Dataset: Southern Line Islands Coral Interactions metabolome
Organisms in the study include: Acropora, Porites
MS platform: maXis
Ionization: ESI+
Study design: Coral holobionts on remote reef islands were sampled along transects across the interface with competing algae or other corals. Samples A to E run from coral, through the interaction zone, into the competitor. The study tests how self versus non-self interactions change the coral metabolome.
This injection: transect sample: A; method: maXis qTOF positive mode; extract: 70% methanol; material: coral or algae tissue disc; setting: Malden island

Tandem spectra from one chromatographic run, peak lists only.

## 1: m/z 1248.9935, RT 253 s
S over 20%:
1247.4637, 1246.8099, 1246.3110, 1245.9738, 1245.7419, 1243.0387, 1238.7125, 1237.3258, 1235.5271, 1235.1493, 1230.7113, 1229.3710, 1222.2418, 1166.8118, 1156.7098, 1115.5314, 1097.3441, 636.4225, 337.9012, 337.2685, 319.8937, 279.1549

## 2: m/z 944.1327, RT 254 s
S over 20%:
944.1298, 930.3772, 835.9970, 758.7811, 757.2631, 754.2917, 753.0404, 729.4086, 714.2428, 687.4492, 626.3745, 547.4152, 278.1116, 187.1335, 136.0943, 107.9867
M 5 to 20%:
738.7653, 734.8159, 723.8554, 136.1407

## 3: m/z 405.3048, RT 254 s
S over 20%:
405.3041, 367.9166, 359.9125, 357.3982, 356.1500, 320.9163, 311.1890, 309.9193, 299.9510, 299.1794, 299.0416, 286.1891, 285.2168, 279.0352, 253.1237, 237.1389, 220.9055, 212.1311, 181.0866, 135.0699, 134.1069, 133.1015

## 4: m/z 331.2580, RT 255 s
S over 20%:
331.2540
M 5 to 20%:
329.2400, 302.1613, 299.9545, 299.1690, 289.0212, 282.9623, 281.9287, 251.1200, 248.0101, 236.7528, 214.9350, 205.7727, 194.1079, 193.9166, 155.9426, 140.1599, 138.9841, 136.9431, 130.0927, 121.1192, 92.9387

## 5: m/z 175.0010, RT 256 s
S over 20%:
173.0172, 158.9943, 156.9867, 148.9634, 146.9370, 140.9780, 139.9814, 138.9770, 128.0793, 126.9691, 124.9830, 118.9451, 106.0225, 100.9646, 100.9426
M 5 to 20%:
141.0379, 111.9377

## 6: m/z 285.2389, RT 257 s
S over 20%:
285.2381, 268.2231, 244.9758, 242.2295, 241.2269, 240.2083, 216.9386, 212.1711, 210.1644, 199.1569, 198.1535, 195.9620, 193.0444, 186.1539, 185.1503, 184.1385, 169.1045, 164.0744, 162.9622, 158.1176, 136.0919, 100.0885

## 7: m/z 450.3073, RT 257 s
S over 20%:
450.3130, 448.3628, 448.2911, 447.3097, 444.2838, 435.2222, 416.8993, 414.2629, 412.9260, 399.7580, 395.9109, 379.7774, 377.0168, 333.1932, 316.9422, 316.3578, 307.6982, 261.7397, 259.9909, 205.1365, 147.1421, 129.1200

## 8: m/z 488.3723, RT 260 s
S over 20%:
488.3661, 456.0833, 428.9167, 424.1729, 417.2488, 410.8931, 378.9788, 375.2796, 363.3532, 336.7460, 325.9349, 306.1116, 259.2212, 214.1333, 212.1369, 184.0990, 171.0956, 164.1331, 161.1201, 136.0966, 125.0120, 120.0971

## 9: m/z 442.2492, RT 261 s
S over 20%:
422.2812, 411.7498, 389.9336, 385.8840, 367.9128, 362.3219, 361.3526, 345.8839, 343.8398, 335.1590, 333.1869, 278.9155, 269.2042, 257.2108, 247.1489, 234.1842, 197.0781, 184.0972, 181.9824, 155.0813, 136.0943, 120.0962

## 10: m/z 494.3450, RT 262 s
S over 20%:
492.8203, 456.3086, 426.2128, 420.4630, 409.8013, 408.9838, 386.7975, 381.2762, 376.7038, 375.2372, 367.8784, 340.8787, 327.7557, 325.2386, 317.7045, 314.9009, 185.1186, 169.1226, 155.1210, 133.1016, 131.0884, 129.1200

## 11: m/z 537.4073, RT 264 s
S over 20%:
537.4026, 516.2598, 501.3674, 498.3636, 495.3067, 482.3118, 456.3681, 417.4928, 406.8852, 400.8691, 393.2461, 380.8216, 334.2304, 304.8939, 247.1458, 233.1497, 227.2038, 226.0831, 169.1666, 166.1051, 162.1298, 155.0342

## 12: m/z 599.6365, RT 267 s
S over 20%:
599.6367, 460.4919
M 5 to 20%:
557.3796, 548.4030, 504.3311, 491.8531, 487.4905, 486.5136, 484.5000, 465.8610, 448.3417, 440.6538, 438.9966, 416.1843, 414.3145, 403.8036, 395.9268, 370.9351, 370.8891, 363.2393, 184.1422, 141.1656

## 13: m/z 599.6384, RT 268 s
S over 20%:
599.6389, 567.2822, 467.1722
M 5 to 20%:
560.4053, 521.8375, 505.3687, 487.5409, 487.4910, 477.3457, 461.4807, 460.4710, 444.2251, 390.8853, 382.2757, 375.2488, 300.1683, 228.1679, 165.1240, 141.1642, 140.1623, 134.1093, 120.0940

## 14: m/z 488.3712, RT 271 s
S over 20%:
488.3698, 446.9267, 413.3304, 412.8977, 392.8932, 311.1432, 290.9499, 263.9276, 184.0990, 156.1042
M 5 to 20%:
486.3398, 470.3534, 417.9078, 331.8802, 330.2577, 324.1550, 296.1642, 283.8906, 282.1794, 224.1568, 221.1896, 120.0940

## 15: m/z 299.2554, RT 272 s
S over 20%:
299.2538, 254.2292, 242.1769, 240.2208, 238.9200, 236.1988, 229.1642, 213.1848, 212.9640, 211.1611, 210.1586, 198.1669, 186.1654, 185.1488, 185.0590, 184.1360, 172.1360, 171.1269, 170.2115, 150.1196, 135.0976, 105.0798

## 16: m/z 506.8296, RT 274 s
S over 20%:
501.9693, 433.2893, 419.0357, 378.9478, 376.9240, 352.7437, 352.3625, 352.2457, 351.7429, 311.1861, 283.1833, 256.1761, 177.1442, 137.0951, 136.1002, 120.1008, 119.0667
M 5 to 20%:
502.9821, 377.2023, 272.2115, 255.1736, 122.1026

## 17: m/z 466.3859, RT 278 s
S over 20%:
424.4846, 412.3469, 338.3036, 337.2989, 320.2895, 319.2874, 318.2405, 306.8991, 277.2361, 242.9364, 239.2146, 227.1747, 225.2031, 223.1764, 199.1758, 198.1429, 191.1768, 188.1396, 175.1760, 154.0914, 120.0919, 95.0595

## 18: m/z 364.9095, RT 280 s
S over 20%:
364.9067, 363.2508, 350.7130, 321.2123, 316.2516, 308.1942, 306.2231, 303.9077, 299.9545, 290.0034, 279.2780, 274.9210, 249.7876, 246.0175, 226.2128, 214.9529, 191.9398, 177.1892, 167.0968, 149.1189, 140.1632, 123.1341

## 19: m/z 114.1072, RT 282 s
S over 20%:
114.1083

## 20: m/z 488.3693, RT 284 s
S over 20%:
488.3677, 470.3613, 428.9175, 419.3250, 413.3279, 374.8980
M 5 to 20%:
424.9030, 418.8890, 414.3348, 411.9074, 407.2146, 350.9338, 312.0780, 305.1999, 250.2565, 234.1811, 231.2026, 225.2041, 184.1017, 183.1954, 164.9450, 127.0566

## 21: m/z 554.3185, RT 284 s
S over 20%:
502.8259, 500.3296, 495.3033, 449.2821, 444.8841, 431.0508, 427.3766, 402.9521, 399.0102, 372.9120, 366.9094, 351.2652, 325.2238, 281.1639, 278.2226, 278.1548, 277.2180, 249.2259, 231.2086, 221.2193, 173.1927, 133.0970

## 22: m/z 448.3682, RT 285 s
S over 20%:
418.9990, 416.2737, 410.9667, 403.1279, 387.9395, 386.3260, 346.2801, 341.2845, 341.0442, 325.0336, 319.1893, 305.2486, 280.2135, 264.1605, 241.1929, 223.1745, 215.1627, 215.0430, 162.1552, 135.1370, 111.0801, 95.1003

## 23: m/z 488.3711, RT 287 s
S over 20%:
488.3706, 470.3633
M 5 to 20%:
439.7059, 430.8855, 430.2866, 424.2427, 414.3631, 413.3207, 410.9062, 400.8532, 400.4388, 397.9295, 393.8814, 379.8434, 374.9828, 368.9520, 315.1765, 263.0262, 224.1926, 161.0090, 157.1180, 104.0682

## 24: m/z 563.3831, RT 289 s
S over 20%:
560.2923, 538.8938, 497.0487, 496.1222, 488.3632, 485.7627, 476.6850, 474.3629, 455.1529, 412.9826, 389.9140, 358.8673, 351.7455, 290.9669, 286.1992, 261.2216, 261.1917, 261.1669, 233.2079, 177.1336, 165.0550, 146.1370

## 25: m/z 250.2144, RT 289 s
S over 20%:
234.9890, 216.9601, 209.1269, 202.1484, 198.9543, 184.1125, 180.9474, 178.9582, 172.1517, 151.0062, 142.0253, 140.0892, 138.9818, 128.0457, 123.1341, 123.0988, 116.9929, 110.0755, 106.0840, 104.1230, 103.0675, 98.0027

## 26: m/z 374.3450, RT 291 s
S over 20%:
346.9286, 331.2279, 323.9221, 318.8978, 316.2021, 312.6867, 308.9459, 300.2097, 290.9193, 265.1417, 244.9914, 235.8992, 229.1130, 213.1471, 181.1510, 163.1320, 157.0432, 144.1205, 128.9821, 121.1192, 114.0067, 77.8980

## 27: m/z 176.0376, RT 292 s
S over 20%:
160.9863, 160.1263, 160.1061, 160.0054, 159.1304, 159.0024, 158.9748, 156.9853, 147.1108, 138.9699, 136.9874, 136.9501, 135.9666, 134.9612, 132.0176, 106.9818, 104.9241, 94.9141, 91.0621
M 5 to 20%:
129.0793, 73.8894

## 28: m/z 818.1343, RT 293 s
S over 20%:
228.2088, 227.2081, 200.2102, 199.2089
M 5 to 20%:
816.3169, 815.6289, 773.3084, 720.0958, 710.9540, 708.6843, 701.9022, 701.0377, 696.7701, 660.8762, 566.6187, 481.2808, 413.3347, 408.1832, 391.2908, 372.3203, 349.2124, 245.1628

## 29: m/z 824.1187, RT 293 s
S over 20%:
822.3334, 821.5344, 814.4413, 805.4458, 746.2719, 684.3164, 682.8436, 669.3512, 667.7609, 628.8579, 626.3796, 601.6412, 594.9614, 524.9979, 283.2136, 281.2707, 245.1670, 228.2160, 225.1503, 218.1717, 217.1694, 136.0920

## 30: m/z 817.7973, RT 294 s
S over 20%:
817.8092, 756.7703, 689.7946, 670.8197, 659.9554, 650.8190, 638.8905, 549.3370, 493.3242, 455.3695, 293.1780, 287.2373, 228.2160, 227.2061, 200.2173, 200.1469, 199.2095, 199.1654, 195.1187
M 5 to 20%:
696.4445, 502.8170, 425.1493
